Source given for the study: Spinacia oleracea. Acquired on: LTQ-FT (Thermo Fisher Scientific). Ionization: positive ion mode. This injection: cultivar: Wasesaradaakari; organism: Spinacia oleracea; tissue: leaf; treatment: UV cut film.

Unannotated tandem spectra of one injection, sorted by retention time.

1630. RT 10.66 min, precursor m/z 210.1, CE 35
193.0:999
175.1:67

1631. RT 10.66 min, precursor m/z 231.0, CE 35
212.4:999
213.4:690
185.1:587
132.3:356
191.9:219
170.2:175
147.5:136
203.0:121
187.2:110
127.1:109
195.1:99
156.7:99
211.5:70
102.3:67
162.1:67
189.3:61
199.1:56

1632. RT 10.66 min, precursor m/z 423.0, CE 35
404.9:999
230.9:310
386.7:142
274.2:130
316.8:96
306.9:93
380.3:75
364.3:67
247.3:61
195.0:55
351.2:48
237.0:42
394.5:39
249.3:39
327.3:35
272.2:32
293.1:28
322.9:26
375.7:22
342.9:22

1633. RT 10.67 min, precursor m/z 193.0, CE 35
174.9:999
147.0:80
170.1:22

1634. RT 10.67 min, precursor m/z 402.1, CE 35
240.1:999
226.5:965
198.0:826
211.3:572
372.7:494
310.1:278

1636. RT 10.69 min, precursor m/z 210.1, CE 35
192.9:999
175.1:64

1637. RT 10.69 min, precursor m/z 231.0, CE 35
212.9:999
185.3:929
195.1:538
189.3:423
173.0:397
212.0:368
132.3:242
110.8:242
201.8:220
95.2:219
183.6:193
187.1:191
203.1:131
107.3:118
100.2:96
159.0:94
83.4:89
182.2:89
128.9:84
196.2:54

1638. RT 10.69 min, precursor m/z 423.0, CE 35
404.9:999
231.0:474
316.9:185
360.9:96
354.2:60
379.2:52
195.3:39
343.1:36
306.0:32
188.4:25
335.2:23
299.2:23

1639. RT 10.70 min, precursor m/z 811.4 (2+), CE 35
736.5:999
680.5:419
679.8:391
666.1:231
1164.5:212
737.4:164
788.1:149
1165.5:144
723.1:114
1221.5:109
722.4:109
1065.4:95
1222.4:82
793.1:73
727.6:63
1066.4:56
1166.5:53
994.4:52
793.8:51
667.0:45
788.8:37
308.2:35
1223.5:32
995.4:28
671.1:27
728.6:27
538.3:22

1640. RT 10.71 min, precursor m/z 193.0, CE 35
174.9:999
147.0:93
170.2:44

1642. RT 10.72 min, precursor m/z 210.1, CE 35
192.9:999
175.0:70

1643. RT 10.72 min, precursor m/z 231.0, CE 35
212.9:999
185.2:876
212.2:465
132.3:174
148.5:165
114.4:129
152.9:127
163.1:115
167.1:97
156.3:90
146.7:88
202.4:84
181.8:77

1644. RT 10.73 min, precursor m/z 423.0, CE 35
405.0:999
231.0:276
274.1:94
348.1:83
332.2:81
393.0:74
390.6:61
360.9:51
406.2:49
386.8:41
249.3:36
377.2:32
298.9:30
307.0:24
211.8:23

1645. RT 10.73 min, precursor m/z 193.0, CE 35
175.0:999
147.2:70
165.3:26

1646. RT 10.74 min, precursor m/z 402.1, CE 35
241.3:999
198.1:807
352.9:732
195.2:374
251.1:357
267.2:300
308.4:187
205.1:159
239.9:145
287.3:145
196.1:145
391.6:131

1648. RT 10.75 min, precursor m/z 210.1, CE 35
192.9:999
175.1:63

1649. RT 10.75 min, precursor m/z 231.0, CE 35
185.0:999
213.0:741
212.2:421
129.8:338
175.1:291
208.1:270
187.3:254
89.1:250
141.2:238
155.2:223
189.1:199
70.1:193
112.4:182
157.7:174
199.3:157
171.2:156
132.3:140
102.1:139
148.2:120
202.2:114
201.3:106
195.1:105
156.2:88
144.9:79

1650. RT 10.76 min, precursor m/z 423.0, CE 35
405.0:999
231.0:442
327.0:150
386.9:122
404.4:102
264.4:92
246.1:91
212.8:87
355.0:79
348.1:67
361.1:66
354.1:63
299.0:58
318.8:54
203.5:50
275.1:46
229.0:40
395.1:40
247.3:30
183.0:29
331.9:28
187.4:26

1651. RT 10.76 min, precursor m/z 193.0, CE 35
175.0:999
147.0:96
165.1:21

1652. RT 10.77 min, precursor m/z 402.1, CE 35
198.0:999
252.5:559
384.1:558
174.0:347
276.0:294
269.2:248
314.1:230
205.3:198
257.3:155
187.2:96

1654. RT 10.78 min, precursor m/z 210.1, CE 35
192.9:999
175.1:65

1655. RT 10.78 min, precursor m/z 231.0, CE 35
213.2:999
185.2:423
195.2:272
132.2:266
212.0:208
194.0:137
196.1:133
183.2:94
171.0:90
190.2:85
100.1:78
126.2:74
155.0:71
116.1:56
129.1:54
83.1:51
214.1:49
187.2:46
199.0:46
147.8:44
184.1:42
175.1:36
161.2:34
127.0:28
150.9:28

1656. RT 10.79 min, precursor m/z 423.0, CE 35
405.0:999
231.0:379
274.3:174
264.2:132
249.3:96
316.7:94
326.9:86
361.0:78
299.0:64
385.8:60
378.4:59
149.1:30
325.1:30
261.0:28
311.0:24
212.8:24
177.1:22
297.4:20

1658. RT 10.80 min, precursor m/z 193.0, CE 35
174.9:999
147.2:64

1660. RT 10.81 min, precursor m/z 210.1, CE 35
192.9:999
174.9:63

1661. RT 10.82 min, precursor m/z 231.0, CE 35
213.1:999
214.2:197
185.2:158
195.2:152
196.2:131
171.0:130
155.2:118
212.2:105
221.7:67
132.2:61
108.2:35
116.2:34
173.0:33
126.1:32
222.4:29
202.2:28
141.8:24
189.9:23
86.3:22
169.3:22
194.0:22
133.2:21

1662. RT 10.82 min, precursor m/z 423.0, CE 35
405.0:999
231.0:664
308.2:57
413.7:55
145.3:52
363.1:51
361.2:41
202.2:40
342.8:37
379.1:34
177.9:34
288.0:31
225.2:30
389.2:30
317.0:28
233.3:28
303.2:26
304.8:26
390.9:25

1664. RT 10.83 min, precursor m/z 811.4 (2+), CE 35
736.6:999
680.0:637
737.5:174
666.5:172
722.6:164
1165.4:158
1164.5:156
680.9:131
665.7:116
1222.5:94
1221.5:94
788.5:91
787.9:84
1065.3:83
793.1:69
727.7:62
1066.3:56
1166.4:55
793.9:51
994.4:48
1223.5:42
728.4:33
995.4:29
308.2:28
723.4:24
456.1:21

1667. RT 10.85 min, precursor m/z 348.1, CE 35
136.1:999
119.1:59

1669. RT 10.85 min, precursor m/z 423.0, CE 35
405.0:999
404.2:239
290.0:200
291.1:143
384.3:107
379.3:89
231.1:82
386.2:78
348.2:75
354.1:74
264.5:60
279.5:60
387.3:58
273.2:55
201.0:52
361.1:50
413.1:43
274.0:41
378.1:40
316.9:36
405.9:35
355.0:33
132.1:28
239.2:27
136.2:25
334.8:23
205.4:22
173.3:21
216.2:20
376.8:20
243.2:20

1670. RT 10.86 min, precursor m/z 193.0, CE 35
175.0:999
147.1:54
133.1:37
156.1:28
169.8:28

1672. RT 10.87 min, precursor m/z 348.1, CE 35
136.1:999
119.1:59

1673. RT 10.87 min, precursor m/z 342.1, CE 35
274.0:999
150.2:997
180.1:987
163.2:488
333.2:274
324.1:251
133.0:174
332.5:163
323.3:145
309.7:110
283.9:108
162.1:98
275.6:89
280.1:83
298.2:63
254.2:62
208.4:60
102.4:58
306.1:56
278.2:54
305.2:51
148.0:50
313.2:46
297.1:43
299.9:43
310.3:37
326.2:37
213.3:37
315.2:36
222.3:36
324.7:34
175.3:32
106.0:32
116.3:29
111.3:27
225.2:27

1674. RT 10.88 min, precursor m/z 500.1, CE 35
482.3:999
350.2:787
395.5:619
332.4:564
458.4:562
483.3:521
307.1:364
403.3:361
422.3:334
289.8:332
371.1:320
481.1:294
221.1:179
351.0:148
342.5:120
259.7:106

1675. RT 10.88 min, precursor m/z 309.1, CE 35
179.1:999
162.1:201
233.1:122
290.1:43
180.1:22

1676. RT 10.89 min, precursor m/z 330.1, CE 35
168.1:999
150.1:583
136.2:43

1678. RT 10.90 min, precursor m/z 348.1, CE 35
136.1:999
119.2:57

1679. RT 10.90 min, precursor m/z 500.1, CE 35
371.1:999
392.5:439
307.1:309
341.1:289
308.3:276
179.1:258
429.2:238
368.4:195
457.1:187
366.2:136
481.8:126
402.0:116
482.4:115

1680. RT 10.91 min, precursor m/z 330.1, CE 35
168.1:999
150.2:595
136.2:34

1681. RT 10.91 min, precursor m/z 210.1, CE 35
193.0:999
175.0:65
